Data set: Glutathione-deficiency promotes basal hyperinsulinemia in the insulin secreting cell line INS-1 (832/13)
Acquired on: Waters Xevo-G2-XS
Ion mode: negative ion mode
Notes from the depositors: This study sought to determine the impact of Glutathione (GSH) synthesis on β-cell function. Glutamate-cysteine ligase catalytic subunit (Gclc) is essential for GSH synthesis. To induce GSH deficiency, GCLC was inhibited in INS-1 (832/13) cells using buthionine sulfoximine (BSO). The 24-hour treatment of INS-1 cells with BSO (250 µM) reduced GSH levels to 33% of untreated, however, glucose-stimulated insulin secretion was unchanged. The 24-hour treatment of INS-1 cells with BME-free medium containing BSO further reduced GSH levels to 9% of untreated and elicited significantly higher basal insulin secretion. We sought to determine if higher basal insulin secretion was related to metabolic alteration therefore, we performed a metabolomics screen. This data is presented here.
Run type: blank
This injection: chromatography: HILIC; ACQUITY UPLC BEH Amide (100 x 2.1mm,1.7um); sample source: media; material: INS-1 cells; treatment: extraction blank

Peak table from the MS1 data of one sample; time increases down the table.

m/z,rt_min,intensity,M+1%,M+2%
275.936,2.80,3.5e3,-,-
500.277,2.81,4.2e3,35,-
215.015,2.82,4.1e3,-,-
833.469,2.82,3.6e3,46,-
213.017,2.82,1.3e4,-,-
508.568,2.82,8.4e3,-,-
558.568,2.82,8.2e3,-,-
283.263,2.82,7.5e3,22,-
734.204,2.82,5.7e3,33,48
261.134,2.82,4.7e3,-,-
316.992,2.82,4.0e3,-,-
164.071,2.82,3.8e3,-,-
616.287,2.82,3.7e3,-,-
242.962,2.83,1.1e4,-,-
566.296,2.83,3.5e3,36,45
478.296,2.83,3.4e3,-,-
1197.597,2.83,3.0e3,49,67
378.078,2.84,3.4e4,14,4
506.553,2.84,3.9e3,-,-
748.171,2.84,3.8e3,33,97
632.261,2.84,2.9e3,-,-
377.083,2.84,1.6e4,-,-
732.202,2.84,6.0e3,30,-
281.247,2.84,4.9e3,-,-
674.239,2.84,3.8e3,40,82
556.554,2.84,3.7e3,-,-
372.105,2.85,4.9e3,-,-
466.139,2.85,4.1e3,-,-
284.090,2.85,3.8e3,-,-
614.271,2.85,3.5e3,-,-
254.937,2.86,3.0e3,-,-
544.315,2.86,1.9e4,29,34
494.324,2.86,1.8e4,28,-
265.146,2.86,3.8e3,-,-
730.179,2.87,4.9e3,33,-
672.222,2.87,3.5e3,-,-
746.152,2.87,3.4e3,-,-
728.180,2.87,3.1e3,-,-
504.538,2.87,7.8e3,-,-
279.231,2.87,7.6e3,-,-
554.539,2.87,6.0e3,-,-
659.466,2.87,3.4e3,-,-
562.263,2.87,3.1e3,-,-
265.046,2.88,8.5e3,-,-
430.148,2.88,5.9e3,-,-
476.275,2.88,5.1e3,35,-
542.301,2.88,4.2e3,37,-
492.306,2.88,4.1e3,32,-
699.497,2.88,3.8e3,-,-
285.127,2.88,9.0e3,-,-
266.000,2.88,3.3e3,-,-
268.095,2.88,3.1e3,-,-
285.123,2.89,8.3e3,-,-
329.189,2.89,5.5e3,-,-
432.314,2.89,5.2e3,29,-
237.090,2.89,7.6e3,-,-
157.035,2.89,6.7e3,-,-
480.528,2.89,5.8e3,-,-
373.098,2.90,8.7e3,-,-
473.143,2.90,6.3e3,37,-
255.232,2.90,6.0e3,16,-
431.149,2.90,5.5e3,-,-
588.251,2.90,3.7e3,30,58
470.142,2.90,3.4e3,-,-
260.069,2.90,3.3e3,-,-
530.532,2.90,3.0e3,-,-
706.175,2.90,5.1e3,30,54
552.285,2.90,4.2e3,-,-
648.215,2.90,3.7e3,-,-
704.173,2.90,3.7e3,31,-
444.138,2.90,3.5e3,-,-
524.276,2.91,3.8e3,36,-
199.953,2.92,1.2e4,-,-
241.961,2.92,6.6e3,-,-
234.929,2.92,5.0e3,24,-
197.956,2.93,2.5e4,-,-
526.292,2.93,1.3e4,27,-
311.911,2.93,3.8e3,-,-
606.327,2.93,5.8e3,36,37
516.285,2.93,4.4e3,33,38
368.994,2.93,3.0e3,-,-
224.951,2.94,5.2e3,-,-
466.292,2.94,4.4e3,31,-
500.276,2.94,3.1e4,25,-
346.934,2.94,6.9e3,27,-
356.914,2.94,5.9e3,36,48
345.938,2.94,4.9e3,-,-
318.887,2.94,3.7e3,-,-
552.302,2.94,3.6e3,-,-
221.991,2.94,3.2e3,-,-
483.881,2.94,3.0e3,-,-
276.930,2.95,1.6e4,25,-
330.918,2.95,1.1e4,26,-
232.922,2.95,7.8e3,-,-
502.291,2.95,6.4e3,29,-
405.905,2.95,5.0e3,-,-
362.894,2.95,4.4e3,31,22
602.298,2.95,3.9e3,-,-
355.916,2.95,3.3e3,-,-
242.962,2.95,1.4e4,-,-
604.313,2.95,7.9e3,36,-
282.956,2.96,5.8e3,-,-
528.306,2.96,1.5e4,26,-
578.299,2.96,1.3e4,33,-
200.951,2.96,8.3e3,-,-
406.901,2.96,7.3e3,-,-
369.000,2.96,3.2e3,-,-
307.109,2.97,2.7e4,17,-
478.292,2.97,1.6e4,26,-
580.311,2.97,1.3e4,30,29
308.117,2.97,4.6e3,-,-
479.293,2.97,4.1e3,-,-
241.964,2.97,7.4e3,-,-
734.207,2.97,2.9e3,-,-
336.898,2.99,7.0e3,-,-
278.934,2.99,5.4e3,-,-
335.125,2.99,3.2e3,-,-
382.903,2.99,2.9e3,-,-
303.928,3.00,5.8e3,-,-
494.325,3.00,4.7e3,-,-
242.959,3.00,1.3e4,-,-
224.104,3.00,6.1e3,17,-
306.097,3.00,5.1e3,-,-
544.315,3.00,4.6e3,32,43
261.134,3.00,4.1e3,-,-
277.186,3.00,2.9e3,-,-
254.209,3.00,2.9e3,-,-
476.278,3.01,3.0e4,24,-
346.069,3.01,2.0e4,19,-
265.149,3.01,2.9e3,-,-
310.092,3.02,1.4e4,-,-
242.962,3.02,1.2e4,-,-
255.212,3.02,4.5e3,-,-
441.242,3.02,3.0e3,40,-
348.067,3.04,7.0e3,-,-
292.206,3.04,6.4e3,-,-
249.122,3.04,5.0e3,-,-
291.202,3.04,5.0e3,-,-
285.127,3.04,4.3e3,24,-
528.296,3.04,4.0e3,-,-
275.936,3.06,3.9e3,-,-
302.928,3.06,3.1e4,-,-
301.931,3.06,1.4e4,-,-
370.972,3.06,3.5e3,-,-
343.979,3.06,3.4e3,-,-
404.941,3.07,7.2e3,-,-
304.926,3.07,3.9e3,-,-
526.296,3.07,3.5e3,-,-
326.964,3.07,3.5e3,-,-
368.997,3.07,3.1e3,-,-
440.871,3.07,3.0e3,39,-
500.277,3.07,8.3e3,30,-
265.049,3.08,1.4e4,-,-
268.799,3.08,5.3e3,-,-
278.934,3.08,4.2e3,-,-
380.905,3.08,1.7e4,-,-
272.113,3.08,5.5e3,-,-
381.904,3.08,4.4e3,-,-
448.948,3.08,3.5e3,-,-
379.908,3.09,7.8e3,-,-
266.080,3.09,4.8e3,-,-
148.075,3.09,3.9e3,-,-
302.097,3.09,3.4e3,-,-
478.289,3.10,4.9e3,25,-
221.994,3.10,3.8e3,-,-
476.277,3.12,1.0e4,25,-
295.106,3.12,4.5e3,-,-
245.092,3.13,1.5e4,-,-
285.127,3.13,1.8e4,-,-
235.077,3.13,5.9e3,-,-
368.994,3.13,3.6e3,-,-
270.797,3.13,3.6e3,-,-
355.917,3.13,2.9e3,-,-
192.066,3.15,6.5e3,-,-
276.184,3.15,3.2e3,-,-
344.975,3.15,6.9e3,-,-
328.080,3.15,4.5e3,-,-
345.086,3.16,6.4e3,-,-
288.101,3.16,1.2e4,15,8
164.071,3.17,5.2e3,-,-
299.971,3.17,3.4e3,-,-
275.933,3.17,3.2e3,-,-
267.000,3.17,4.4e3,-,-
217.061,3.17,3.4e3,-,-
265.146,3.17,2.9e3,-,-
339.200,3.18,4.0e3,-,-
381.203,3.18,3.9e3,25,-
403.944,3.19,3.8e3,-,-
275.936,3.20,3.5e3,-,-
393.141,3.20,3.0e3,-,-
327.265,3.21,7.0e3,22,-
253.204,3.21,4.8e3,-,-
255.212,3.21,2.9e4,-,-
254.209,3.21,1.6e4,-,-
277.189,3.22,1.4e4,-,-
277.186,3.22,1.6e4,-,-
276.184,3.22,1.1e4,-,-
265.049,3.23,2.1e4,-,-
344.193,3.24,2.9e3,-,-
629.156,3.25,5.8e3,36,54
345.196,3.25,2.9e3,-,-
473.146,3.26,1.3e4,27,-
329.075,3.26,1.7e4,21,12
221.994,3.27,3.3e3,-,-
156.041,3.27,7.0e3,-,-
242.962,3.27,5.9e3,-,-
203.082,3.28,4.3e3,-,-
151.024,3.28,4.0e3,-,-
387.163,3.29,9.3e3,-,-
234.926,3.29,3.5e3,-,-
266.996,3.29,3.0e3,-,-
231.076,3.29,9.2e3,16,-
312.106,3.29,4.3e3,-,-
175.019,3.29,2.9e3,-,-
308.141,3.30,2.2e4,18,-
388.106,3.30,8.0e3,24,36
479.104,3.31,1.5e4,27,11
411.313,3.31,7.5e3,-,-
256.093,3.31,6.0e3,-,-
401.129,3.31,4.9e3,-,-
478.109,3.31,3.5e3,-,-
437.104,3.31,3.8e3,-,-
318.205,3.32,5.0e3,-,-
549.103,3.32,1.3e4,27,-
256.958,3.32,3.3e3,-,-
241.070,3.32,3.2e3,-,-
158.082,3.33,3.3e3,-,-
299.970,3.34,3.2e3,-,-
349.150,3.34,3.2e3,-,-
134.884,3.35,7.6e3,-,-
276.103,3.35,7.1e3,-,-
233.103,3.35,7.0e3,-,-
242.959,3.35,4.9e3,-,-
275.936,3.35,2.8e3,-,-
172.098,3.35,2.8e4,13,-
272.113,3.35,3.5e3,-,-
241.073,3.35,3.1e3,-,-
448.520,3.36,2.8e4,-,-
314.102,3.36,9.8e3,23,-
130.086,3.36,7.8e3,-,-
448.693,3.36,5.3e3,-,-
217.061,3.36,5.0e3,-,-
401.122,3.36,5.0e3,-,-
544.221,3.36,4.5e3,-,-
542.225,3.36,3.9e3,49,-
553.122,3.37,2.9e4,23,34
238.186,3.37,1.4e4,-,-
256.962,3.37,3.7e3,-,-
268.803,3.37,3.5e3,-,-
195.198,3.37,2.9e3,-,-
182.990,3.38,8.4e3,-,-
133.886,3.38,4.1e3,-,-
235.146,3.38,3.7e4,-,-
236.145,3.38,5.1e3,-,-
365.163,3.39,8.2e3,-,-
308.201,3.39,2.8e4,-,-
189.052,3.39,1.0e4,-,-
453.190,3.39,7.4e3,27,-
306.194,3.39,6.4e3,-,-
446.179,3.39,3.3e3,-,-
599.184,3.39,3.0e3,-,-
260.073,3.40,1.7e4,-,-
410.187,3.40,7.2e3,-,-
359.170,3.40,7.1e3,-,-
205.029,3.40,4.9e3,-,-
360.272,3.40,4.1e3,-,-
359.270,3.40,3.8e3,-,-
257.145,3.40,1.3e4,-,-
314.238,3.40,1.0e4,-,-
166.017,3.40,9.8e3,-,-
432.078,3.40,9.7e3,-,-
313.236,3.40,7.7e3,-,-
244.157,3.40,6.1e3,-,-
328.257,3.40,5.1e3,-,-
176.039,3.40,5.0e3,-,-
382.246,3.40,4.4e3,-,-
204.076,3.40,4.0e3,-,-
313.116,3.40,4.0e3,-,-
381.241,3.40,3.9e3,-,-
355.239,3.40,3.2e3,-,-
312.230,3.40,2.9e3,-,-
248.034,3.40,2.8e3,-,-
224.168,3.41,3.4e4,-,-
152.001,3.41,3.2e4,-,-
167.082,3.41,2.7e4,8,-
279.101,3.41,2.4e4,-,-
309.100,3.41,2.1e4,-,-
278.162,3.41,1.3e4,-,-
258.099,3.41,9.7e3,-,-
343.211,3.41,8.3e3,-,-
223.167,3.41,7.9e3,-,-
281.027,3.41,7.7e3,-,-
488.093,3.41,6.4e3,-,-
456.210,3.41,5.9e3,-,-
124.989,3.41,5.6e3,-,-
310.097,3.41,4.7e3,-,-
253.074,3.41,4.7e3,-,-
210.088,3.41,4.7e3,-,-
290.150,3.41,4.0e3,-,-
148.040,3.41,3.8e3,-,-
227.069,3.41,3.6e3,-,-
182.012,3.41,2.9e3,-,-
137.986,3.41,1.4e4,-,-
237.090,3.41,9.7e3,-,-
225.999,3.41,6.2e3,-,-
250.089,3.41,5.7e3,-,-
116.070,3.41,5.0e3,-,-
280.101,3.41,3.7e3,-,-
332.090,3.41,3.2e3,-,-
242.962,3.41,3.1e3,-,-
323.195,3.42,2.9e3,-,-
222.990,3.42,2.2e4,-,-
154.946,3.42,1.2e4,-,-
221.994,3.42,4.5e3,-,-
325.004,3.42,3.0e3,-,-
513.179,3.42,3.0e3,-,-
162.042,3.42,2.9e3,-,-
276.930,3.43,3.7e4,-,-
257.924,3.43,3.7e4,-,-
312.907,3.43,3.2e4,24,-
259.921,3.43,2.5e4,-,-
330.919,3.43,2.4e4,22,43
300.968,3.43,2.0e4,-,-
214.913,3.43,1.8e4,13,10
260.919,3.43,1.7e4,-,-
380.905,3.43,1.6e4,24,16
469.141,3.43,1.3e4,27,42
293.180,3.43,1.2e4,-,-
442.140,3.43,9.9e3,27,-
275.936,3.43,8.0e3,-,-
292.178,3.43,7.9e3,-,-
278.975,3.43,7.8e3,-,-
540.178,3.43,7.6e3,-,-
234.926,3.43,7.3e3,20,-
404.942,3.43,7.2e3,28,-
252.940,3.43,6.8e3,-,-
282.956,3.43,6.6e3,-,-
379.906,3.43,6.3e3,-,-
360.935,3.43,5.0e3,-,-
329.921,3.43,5.0e3,-,-
362.895,3.43,3.5e3,-,-
542.176,3.43,3.5e3,-,-
369.000,3.43,3.4e3,-,-
241.000,3.43,3.4e3,-,-
254.937,3.43,3.0e3,-,-
611.214,3.43,2.8e3,41,-
371.103,3.43,3.2e4,19,39
221.128,3.43,1.4e4,-,-
275.933,3.43,6.6e3,-,-
311.911,3.44,7.5e3,-,-
281.151,3.44,6.2e3,-,-
470.140,3.44,3.6e3,-,-
419.170,3.44,3.4e3,-,-
403.946,3.44,3.4e3,-,-
314.905,3.45,1.4e4,16,-
250.980,3.45,6.1e3,-,-
256.962,3.45,5.5e3,-,-
196.994,3.45,5.0e3,-,-
344.078,3.45,2.9e3,-,-
172.957,3.45,1.2e4,12,-
253.071,3.45,9.1e3,-,-
501.204,3.45,9.0e3,42,90
399.105,3.45,4.6e3,-,-
431.146,3.45,4.2e3,-,-
268.900,3.45,3.5e3,-,-
544.215,3.45,3.3e3,-,-
192.042,3.45,3.1e3,-,-
232.925,3.46,2.5e4,-,-
234.923,3.46,5.8e3,-,-
440.872,3.46,5.0e3,-,-
444.137,3.46,4.2e3,-,-
336.899,3.46,1.1e4,23,20
166.834,3.46,5.1e3,-,-
208.934,3.47,1.9e4,-,-
345.252,3.47,6.7e3,-,-
344.252,3.47,5.3e3,-,-
344.974,3.47,5.1e3,-,-
307.012,3.47,4.4e3,-,-
210.930,3.48,8.5e3,-,-
342.977,3.48,5.6e3,-,-
299.221,3.48,4.1e3,-,-
233.926,3.48,3.7e3,-,-
423.283,3.48,3.3e3,-,-
242.104,3.48,2.9e3,-,-
164.837,3.48,1.2e4,6,-
446.179,3.48,3.0e3,-,-
288.908,3.49,3.6e3,-,-
422.282,3.49,2.9e3,-,-
236.057,3.50,6.8e3,-,-
178.087,3.50,1.4e4,-,-
236.054,3.50,7.2e3,-,-
316.002,3.50,4.7e3,30,78
192.065,3.50,4.7e3,-,-
267.063,3.51,5.3e3,-,-
526.163,3.51,4.4e3,42,-
252.944,3.51,3.0e3,-,-
295.105,3.51,6.7e3,15,-
328.159,3.51,6.3e3,-,-
156.013,3.51,4.0e3,-,-
314.080,3.52,7.0e3,24,-
